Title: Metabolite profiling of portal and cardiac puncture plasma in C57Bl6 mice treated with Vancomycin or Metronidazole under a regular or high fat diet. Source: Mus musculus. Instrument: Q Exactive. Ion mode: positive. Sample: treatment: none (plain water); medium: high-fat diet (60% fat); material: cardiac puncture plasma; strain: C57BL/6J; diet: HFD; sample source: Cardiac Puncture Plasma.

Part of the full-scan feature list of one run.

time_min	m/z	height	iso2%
1.79	347.157	3.3e5	-
1.79	387.152	2.0e5	-
1.80	538.516	1.3e6	-
1.80	444.305	7.6e5	-
1.80	419.225	6.3e5	-
1.80	320.240	5.9e5	-
1.80	329.193	5.9e5	-
1.80	311.181	3.6e5	-
1.80	97.101	3.1e5	-
1.80	409.180	2.9e5	-
1.80	370.104	2.8e5	-
1.80	508.308	2.2e5	-
1.80	297.131	2.6e6	-
1.80	383.237	2.1e6	-
1.80	436.251	1.9e6	-
1.80	401.214	1.9e6	-
1.80	406.313	6.4e5	-
1.80	441.207	5.4e5	-
1.80	520.505	5.2e5	-
1.80	378.245	4.2e5	-
1.80	281.172	4.0e5	-
1.80	111.019	3.6e5	-
1.80	359.240	3.2e5	-
1.80	313.138	3.0e5	-
1.80	83.085	2.9e5	-
1.80	143.106	2.9e5	-
1.80	389.168	2.7e5	-
1.80	376.155	2.3e5	-
1.80	350.178	2.2e5	-
1.80	112.017	2.1e5	-
1.81	239.162	1.7e6	-
1.81	120.088	1.6e6	-
1.81	222.057	1.5e6	-
1.81	422.235	1.3e6	-
1.81	223.131	7.4e5	-
1.81	146.059	5.0e5	-
1.81	711.365	3.8e5	-
1.81	221.116	2.8e5	-
1.81	416.183	2.7e5	-
1.81	144.981	2.6e5	-
1.81	540.531	2.5e5	-
1.81	160.149	2.1e5	-
1.81	108.057	1.6e5	-
1.81	347.240	1.9e6	-
1.81	157.085	7.8e5	-
1.81	109.101	4.9e5	-
1.81	175.095	3.7e5	-
1.81	289.272	2.3e5	-
1.81	207.137	2.3e5	-
1.81	441.245	1.9e5	-
1.82	269.126	1.5e6	-
1.82	421.229	8.7e5	-
1.82	375.152	7.9e5	-
1.82	278.194	7.4e5	-
1.82	427.191	4.1e5	-
1.82	405.209	2.9e5	-
1.82	381.214	2.4e5	-
1.82	524.500	2.3e5	-
1.82	262.200	2.1e5	-
1.82	186.980	2.0e5	-
1.82	640.601	1.9e5	-
1.82	111.080	1.8e5	-
1.82	285.092	1.1e6	-
1.82	283.150	8.5e5	-
1.82	239.126	6.6e5	-
1.82	107.085	6.0e5	-
1.82	225.147	5.5e5	-
1.82	163.074	4.5e5	-
1.82	260.184	4.5e5	-
1.82	254.137	3.3e5	-
1.82	240.166	3.0e5	-
1.82	357.142	2.8e5	-
1.82	270.168	2.8e5	-
1.82	203.105	2.5e5	-
1.82	322.183	2.0e5	-
1.82	227.163	4.7e5	-
1.82	369.222	3.4e5	-
1.82	105.897	2.1e5	-
1.82	233.130	2.0e5	-
1.82	256.225	2.0e5	-
1.82	181.158	1.9e5	-
1.82	123.116	1.8e5	-
1.83	245.173	1.0e6	-
1.83	267.157	4.6e5	-
1.83	275.256	3.6e5	-
1.83	140.999	3.1e5	-
1.83	254.210	2.9e5	-
1.83	232.026	2.0e5	-
1.83	244.161	1.0e6	-
1.83	286.163	6.0e5	-
1.83	462.274	5.4e5	-
1.83	131.533	4.4e5	-
1.83	193.121	3.3e5	-
1.83	272.220	2.9e5	-
1.83	439.197	2.2e5	-
1.83	192.150	2.1e5	-
1.83	170.153	2.0e5	-
1.83	202.143	1.9e5	-
1.84	378.282	1.7e6	-
1.84	404.215	1.1e6	-
1.84	209.152	8.7e5	-
1.84	611.244	4.5e5	-
1.84	173.131	3.6e5	-
1.84	136.021	2.6e5	-
1.84	370.292	2.2e5	-
1.84	86.096	2.2e5	-
1.84	453.164	1.7e6	-
1.84	313.198	1.1e6	65
1.84	371.180	8.7e5	-
1.84	373.183	7.3e5	-
1.84	288.178	4.9e5	-
1.84	144.981	4.8e5	-
1.84	193.158	4.2e5	-
1.84	146.979	3.5e5	-
1.84	90.014	3.5e5	-
1.84	529.334	2.5e5	-
1.84	237.183	2.5e5	-
1.84	413.175	2.2e5	-
1.85	264.179	2.5e6	-
1.85	198.184	1.1e6	-
1.85	408.220	7.1e5	-
1.85	209.176	4.6e5	-
1.85	248.184	4.5e5	-
1.85	211.168	3.7e5	-
1.85	78.802	2.9e5	-
1.85	218.116	2.9e5	-
1.85	111.019	2.8e5	-
1.85	143.069	2.5e5	-
1.85	295.149	1.1e6	-
1.85	208.168	1.0e6	-
1.85	211.132	9.4e5	-
1.85	191.142	4.3e5	-
1.85	133.100	2.4e5	-
1.85	443.274	1.9e5	-
1.85	163.147	1.8e5	-
1.85	273.148	1.7e5	-
1.86	478.194	1.3e6	-
1.86	359.167	4.5e5	-
1.86	331.209	4.3e5	-
1.86	361.219	3.7e5	-
1.86	556.526	3.2e5	-
1.86	480.277	2.5e5	-
1.86	665.239	2.0e5	-
1.86	168.122	1.8e5	-
1.86	302.194	1.6e5	-
1.86	231.157	1.3e6	-
1.86	394.204	5.7e5	-
1.86	129.054	4.0e5	-
1.86	151.111	3.8e5	-
1.86	231.146	2.4e5	-
1.86	285.121	2.4e5	-
1.86	392.370	1.8e5	-
1.86	336.235	1.5e6	-
1.86	188.127	1.2e6	-
1.86	253.141	6.6e5	-
1.86	250.163	6.1e5	-
1.86	176.070	4.9e5	-
1.86	317.193	3.7e5	-
1.86	139.111	3.6e5	-
1.86	190.049	2.2e5	-
1.86	277.141	1.8e5	-
1.86	394.222	1.6e5	-
1.87	341.191	1.1e6	-
1.87	197.116	9.7e5	-
1.87	192.137	8.2e5	-
1.87	242.137	7.3e5	-
1.87	256.153	5.0e5	-
1.87	240.085	3.4e5	-
1.87	429.281	2.4e5	-
1.87	193.085	1.9e5	-
1.87	299.183	7.9e5	-
1.87	255.119	5.6e5	-
1.87	378.355	5.4e5	-
1.87	111.043	3.6e5	-
1.87	157.121	3.3e5	-
1.87	380.188	3.2e5	-
1.87	345.152	2.4e5	-
1.88	137.059	1.3e6	-
1.88	364.266	5.4e5	-
1.88	243.194	4.7e5	-
1.88	347.313	4.5e5	-
1.88	179.106	4.0e5	-
1.88	299.136	3.1e5	-
1.88	282.277	3.1e5	-
1.88	494.189	2.8e5	-
1.88	129.090	2.6e5	-
1.88	351.327	2.4e5	-
1.88	130.060	1.8e5	-
1.88	374.140	2.1e6	-
1.88	304.209	1.3e6	-
1.88	364.339	1.2e6	-
1.88	191.163	5.0e5	-
1.88	282.028	4.6e5	-
1.88	501.302	4.5e5	-
1.88	237.991	4.4e5	-
1.88	165.090	4.2e5	-
1.88	442.202	3.1e5	-
1.88	356.130	2.8e5	-
1.88	214.106	2.5e5	-
1.88	415.265	1.9e5	-
